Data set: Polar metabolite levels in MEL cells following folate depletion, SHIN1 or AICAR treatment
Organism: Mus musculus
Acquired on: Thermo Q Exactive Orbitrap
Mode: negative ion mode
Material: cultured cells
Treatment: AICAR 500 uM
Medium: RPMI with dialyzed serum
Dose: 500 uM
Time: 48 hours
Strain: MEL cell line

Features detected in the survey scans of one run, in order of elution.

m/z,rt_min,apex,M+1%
94.993,0.18,7.2e4,-
96.977,0.26,1.7e5,-
75.009,0.26,1.4e5,-
95.980,0.28,2.8e5,-
75.009,0.38,1.4e5,-
96.977,0.48,1.6e5,-
105.019,0.58,2.0e5,-
95.980,0.76,2.7e5,-
76.970,0.83,3.5e5,-
105.019,0.83,2.1e5,-
75.009,0.83,1.5e5,-
96.977,0.86,1.9e5,-
116.959,0.91,1.5e5,-
96.977,1.01,1.8e5,-
116.959,1.04,1.5e5,-
105.019,1.11,1.7e5,-
75.009,1.21,1.3e5,-
232.924,1.24,1.9e5,-
89.024,1.41,1.2e5,-
141.924,1.46,8.5e4,-
135.971,1.54,1.8e5,-
793.505,1.64,4.7e5,53
843.523,1.64,4.3e5,50
745.505,1.64,4.2e5,-
791.490,1.64,3.8e5,51
817.505,1.64,3.4e5,53
771.522,1.64,2.5e5,57
797.537,1.64,2.2e5,52
845.536,1.64,1.9e5,57
579.356,1.64,1.2e5,71
841.506,1.64,1.1e5,41
567.355,1.64,9.5e4,47
581.370,1.64,9.4e4,42
566.348,1.64,9.4e4,59
805.505,1.64,9.0e4,-
96.170,1.64,9.0e4,-
91.061,1.64,8.7e4,-
871.538,1.64,8.5e4,-
743.489,1.64,8.2e4,-
96.168,1.64,8.2e4,-
767.490,1.64,7.7e4,-
773.537,1.66,7.4e5,56
834.531,1.66,7.2e5,64
808.516,1.66,7.0e5,49
909.552,1.66,5.1e5,56
945.358,1.66,5.0e5,59
832.515,1.66,4.5e5,72
806.501,1.66,4.4e5,58
911.567,1.66,4.3e5,49
782.501,1.66,4.3e5,45
857.522,1.66,3.3e5,52
859.537,1.66,3.1e5,59
784.517,1.66,2.8e5,-
758.501,1.66,2.7e5,40
465.304,1.66,2.7e5,35
463.264,1.66,2.2e5,52
473.282,1.66,2.0e5,36
907.537,1.66,1.9e5,58
449.249,1.66,1.8e5,47
403.753,1.66,1.8e5,43
416.760,1.66,1.7e5,61
719.489,1.66,1.5e5,-
769.506,1.66,1.4e5,56
580.363,1.66,1.2e5,63
415.753,1.66,1.2e5,58
448.241,1.66,1.2e5,33
461.249,1.66,1.1e5,56
390.745,1.66,1.1e5,44
404.761,1.66,1.1e5,39
593.371,1.66,1.1e5,51
417.768,1.66,9.1e4,52
391.753,1.66,8.5e4,49
594.378,1.66,7.7e4,57
592.364,1.66,7.7e4,89
861.553,1.68,3.9e5,54
810.534,1.68,3.9e5,42
746.512,1.68,3.4e5,-
732.484,1.68,3.3e5,38
786.533,1.68,3.2e5,45
462.256,1.68,2.6e5,51
881.522,1.68,2.2e5,61
697.294,1.68,2.0e5,43
812.549,1.68,1.5e5,-
379.753,1.68,1.3e5,46
393.374,1.68,1.2e5,26
713.012,1.68,1.1e5,-
780.486,1.68,9.3e4,54
800.992,1.68,9.2e4,-
855.506,1.68,9.0e4,87
392.761,1.68,7.9e4,-
656.232,1.68,7.2e4,-
365.342,1.71,9.1e5,29
367.358,1.71,4.9e5,28
760.518,1.71,4.4e5,45
736.495,1.71,3.4e5,45
337.205,1.71,1.8e5,-
232.924,1.71,1.4e5,-
684.265,1.71,1.3e5,28
712.296,1.71,1.2e5,-
353.342,1.71,8.0e4,-
363.327,1.71,7.2e4,-
764.527,1.73,8.6e5,49
762.512,1.73,5.1e5,53
313.078,1.73,2.9e5,17
892.573,1.73,2.6e5,66
339.327,1.73,2.5e5,22
720.499,1.73,2.3e5,60
534.488,1.73,1.4e5,31
273.127,1.73,1.4e5,36
867.563,1.73,1.4e5,-
785.519,1.73,1.2e5,-
381.231,1.73,1.0e5,-
337.311,1.73,9.8e4,-
309.174,1.76,8.9e5,15
536.504,1.76,6.9e5,45
325.184,1.76,6.7e5,19
738.512,1.76,6.5e5,45
353.200,1.76,5.3e5,16
868.574,1.76,4.2e5,52
888.572,1.76,3.3e5,44
397.226,1.76,3.3e5,21
339.200,1.76,3.0e5,18
749.533,1.76,2.7e5,-
816.542,1.76,2.7e5,57
840.544,1.76,2.1e5,51
775.550,1.76,1.9e5,58
894.588,1.76,1.8e5,45
832.573,1.76,1.8e5,47
311.099,1.76,1.6e5,-
714.510,1.76,1.6e5,51
863.567,1.76,1.6e5,45
327.232,1.76,1.5e5,-
441.252,1.76,1.5e5,-
618.585,1.76,1.4e5,42
309.280,1.76,1.2e5,-
671.466,1.76,1.1e5,-
804.543,1.76,1.1e5,57
485.278,1.76,9.8e4,-
425.258,1.76,7.9e4,-
830.593,1.76,7.9e4,55
562.521,1.76,7.9e4,-
645.451,1.76,7.8e4,66
564.536,1.76,7.4e4,-
813.551,1.76,7.3e4,55
814.525,1.76,7.2e4,-
336.327,1.78,4.5e5,20
790.526,1.78,4.4e5,51
722.515,1.78,4.2e5,44
842.559,1.78,4.1e5,45
435.957,1.78,3.6e5,-
806.558,1.78,2.7e5,46
297.153,1.78,2.5e5,-
724.531,1.78,1.8e5,32
750.548,1.78,1.7e5,40
778.528,1.78,1.4e5,46
303.233,1.78,1.4e5,-
291.199,1.78,1.1e5,-
343.322,1.78,1.1e5,-
311.295,1.78,1.1e5,-
688.495,1.78,1.0e5,-
828.578,1.78,8.5e4,61
509.288,1.78,8.2e4,-
689.476,1.78,7.5e4,41
854.596,1.78,7.1e4,-
844.575,1.80,6.0e5,47
644.600,1.80,3.7e5,54
866.559,1.80,2.7e5,-
870.589,1.80,2.0e5,46
277.184,1.80,1.9e5,-
341.306,1.80,1.5e5,-
388.155,1.80,1.4e5,-
343.170,1.80,1.1e5,-
79.957,1.80,9.4e4,-
329.248,1.80,8.5e4,-
873.553,1.80,7.5e4,-
280.952,1.83,5.6e5,-
369.980,1.83,4.8e5,-
315.290,1.83,3.2e5,20
253.217,1.83,3.2e5,22
218.986,1.83,2.6e5,-
196.984,1.83,2.5e5,-
243.123,1.83,1.5e5,-
279.233,1.83,1.5e5,-
390.240,1.83,1.3e5,-
389.327,1.83,1.2e5,-
699.497,1.83,1.1e5,-
269.248,1.83,1.1e5,-
436.244,1.83,8.7e4,-
267.232,1.83,8.0e4,-
697.482,1.83,8.0e4,41
329.191,1.83,7.9e4,-
305.248,1.83,7.9e4,-
227.201,1.85,5.8e5,17
241.217,1.85,1.6e5,-
447.134,1.85,1.4e5,-
185.082,1.85,1.2e5,-
155.144,1.85,9.8e4,-
698.516,1.85,9.6e4,-
240.058,1.85,8.5e4,-
297.243,1.85,8.5e4,-
239.059,1.88,7.1e5,-
646.616,1.88,4.5e5,44
794.553,1.88,3.4e5,25
291.124,1.88,2.8e5,38
778.564,1.88,2.3e5,49
482.175,1.88,2.2e5,-
804.579,1.88,2.1e5,42
223.028,1.88,2.0e5,-
767.533,1.88,1.7e5,-
299.259,1.88,1.5e5,-
742.541,1.88,1.2e5,57
632.600,1.88,1.2e5,40
239.128,1.88,9.8e4,-
279.160,1.88,8.5e4,-
241.056,1.88,7.3e4,-
717.529,1.88,7.3e4,-
788.551,1.88,7.3e4,-
277.144,1.90,3.6e5,19
219.175,1.90,2.8e5,17
168.989,1.90,2.4e5,-
619.290,1.90,1.6e5,32
221.154,1.90,1.3e5,-
248.080,1.90,1.2e5,-
212.979,1.90,1.1e5,-
600.324,1.90,8.3e4,-
269.212,1.90,7.2e4,-
199.170,1.92,6.2e5,13
309.025,1.92,5.1e5,14
621.306,1.92,1.4e5,-
299.201,1.92,1.4e5,-
271.227,1.92,1.1e5,-
643.290,1.92,7.2e4,-
269.139,1.95,1.0e6,14
193.090,1.95,2.4e5,-
211.134,1.95,1.0e5,-
463.089,1.95,7.8e4,-
239.096,1.95,7.6e4,-
598.308,1.95,7.5e4,-
197.154,1.95,7.2e4,-
257.030,1.97,9.6e5,11
185.154,1.97,4.4e5,11
599.320,1.97,2.7e5,-
407.083,1.97,1.7e5,-
268.046,1.97,1.2e5,-
214.035,2.00,7.0e5,9
584.357,2.00,4.3e5,34
282.207,2.00,3.9e5,17
242.030,2.00,3.3e5,-
253.144,2.00,2.3e5,-
282.025,2.00,1.4e5,-
571.289,2.00,8.1e4,-
215.165,2.00,8.0e4,-
582.342,2.02,5.1e5,30
597.305,2.02,2.2e5,-
263.140,2.02,2.1e5,-
435.251,2.02,1.6e5,-
716.526,2.02,1.6e5,-
435.095,2.02,1.5e5,-
478.293,2.02,1.5e5,-
554.311,2.02,1.5e5,34
452.278,2.02,1.4e5,-
268.191,2.02,1.2e5,-
331.031,2.02,1.2e5,-
335.140,2.02,1.2e5,-
153.092,2.02,9.2e4,-
464.314,2.02,9.0e4,-
281.059,2.02,8.7e4,-
496.268,2.02,8.2e4,-
183.139,2.02,7.5e4,-
498.289,2.04,6.6e5,28
254.030,2.04,4.4e5,-
166.040,2.04,4.3e5,-
149.009,2.04,3.3e5,-
409.236,2.04,2.3e5,21
226.181,2.04,1.9e5,-
273.025,2.04,1.8e5,-
155.108,2.04,1.6e5,-
433.079,2.04,1.4e5,-
436.283,2.04,1.3e5,29
322.213,2.04,1.1e5,-
201.149,2.04,1.0e5,-
296.041,2.04,8.4e4,-
568.362,2.04,7.1e4,-
243.014,2.07,8.6e5,-
316.031,2.07,2.0e5,-
255.014,2.07,2.0e5,-
313.056,2.07,1.4e5,-
228.196,2.07,1.3e5,-
763.565,2.07,1.3e5,-
329.233,2.07,1.2e5,-
451.090,2.07,1.1e5,-
528.293,2.07,9.9e4,-
289.101,2.09,4.5e5,-
176.071,2.09,2.5e5,-
313.129,2.09,2.2e5,21
201.113,2.09,1.2e5,-
482.756,2.09,1.1e5,-
221.082,2.09,1.0e5,-
177.092,2.09,9.4e4,-
251.030,2.09,8.2e4,-
411.068,2.09,7.1e4,-
209.056,2.12,8.8e5,9
125.012,2.12,2.5e5,-
281.041,2.12,2.3e5,-
239.092,2.12,1.7e5,-
283.057,2.12,1.6e5,-
230.067,2.12,1.4e5,-
98.996,2.12,1.3e5,-
542.345,2.12,1.2e5,-
397.236,2.12,1.1e5,-
169.123,2.12,1.0e5,-
667.191,2.12,7.8e4,-
285.025,2.14,7.6e5,13
210.040,2.14,5.7e5,-
174.040,2.14,4.3e5,-
240.160,2.14,3.8e5,-
211.024,2.14,3.1e5,-
557.145,2.14,2.5e5,-
353.210,2.14,1.7e5,-
260.099,2.14,1.1e5,-
320.102,2.14,1.1e5,-
187.134,2.14,1.0e5,-
391.052,2.14,8.3e4,-
402.068,2.14,8.0e4,-
72.993,2.16,1.1e6,-
133.014,2.16,8.7e5,-
370.108,2.16,6.6e5,18
229.134,2.16,6.0e5,18
319.118,2.16,5.9e5,20
270.061,2.16,4.6e5,-
227.019,2.16,4.5e5,-
238.035,2.16,3.3e5,-
195.102,2.16,2.8e5,-
141.092,2.16,2.4e5,-
343.089,2.16,2.1e5,-
482.254,2.16,2.1e5,-
314.015,2.16,1.9e5,-
239.103,2.16,1.9e5,-
329.094,2.16,1.8e5,-
233.093,2.16,1.7e5,-
305.051,2.16,1.4e5,-
157.050,2.16,1.3e5,-
276.072,2.16,1.1e5,-
673.483,2.16,1.1e5,-
83.014,2.16,8.8e4,-
246.120,2.16,8.6e4,-
139.076,2.16,8.0e4,-
373.041,2.16,7.3e4,-
448.306,2.19,7.8e5,28
515.084,2.19,7.3e5,20
225.051,2.19,6.1e5,-
203.019,2.19,5.5e5,-
198.040,2.19,4.2e5,-
151.113,2.19,4.0e5,-
465.105,2.19,3.2e5,-
283.191,2.19,3.0e5,-
423.095,2.19,2.7e5,-
275.040,2.19,2.5e5,-
131.035,2.19,2.4e5,-
309.183,2.19,2.3e5,-
593.062,2.19,1.9e5,-
514.088,2.19,1.8e5,-
700.531,2.19,1.8e5,52
113.061,2.19,1.7e5,-
328.067,2.19,1.3e5,-
347.062,2.19,1.2e5,-
483.261,2.19,1.2e5,-
185.118,2.19,1.1e5,-
481.246,2.19,1.0e5,72
726.546,2.19,9.0e4,-
422.099,2.19,8.0e4,-
849.606,2.19,8.0e4,-
709.612,2.19,7.8e4,-
228.051,2.21,1.1e6,9
264.998,2.21,9.4e5,12
187.007,2.21,9.4e5,-
265.157,2.21,4.6e5,15
249.160,2.21,4.3e5,-
806.595,2.21,3.5e5,44
166.014,2.21,2.5e5,-
481.100,2.21,2.0e5,-
331.067,2.21,2.0e5,-
284.041,2.21,2.0e5,-
266.030,2.21,1.6e5,-
136.040,2.21,1.5e5,-
832.610,2.21,1.1e5,51
434.095,2.21,9.2e4,-
284.077,2.21,8.0e4,-
310.057,2.21,7.8e4,-
363.057,2.21,7.6e4,-
871.659,2.21,7.5e4,-
113.012,2.24,6.8e5,-
283.045,2.24,6.8e5,12
196.025,2.24,6.3e5,9
255.062,2.24,4.8e5,-
308.234,2.24,3.2e5,-
171.102,2.24,3.1e5,-
218.067,2.24,2.2e5,-
254.067,2.24,1.8e5,-
344.062,2.24,1.7e5,-
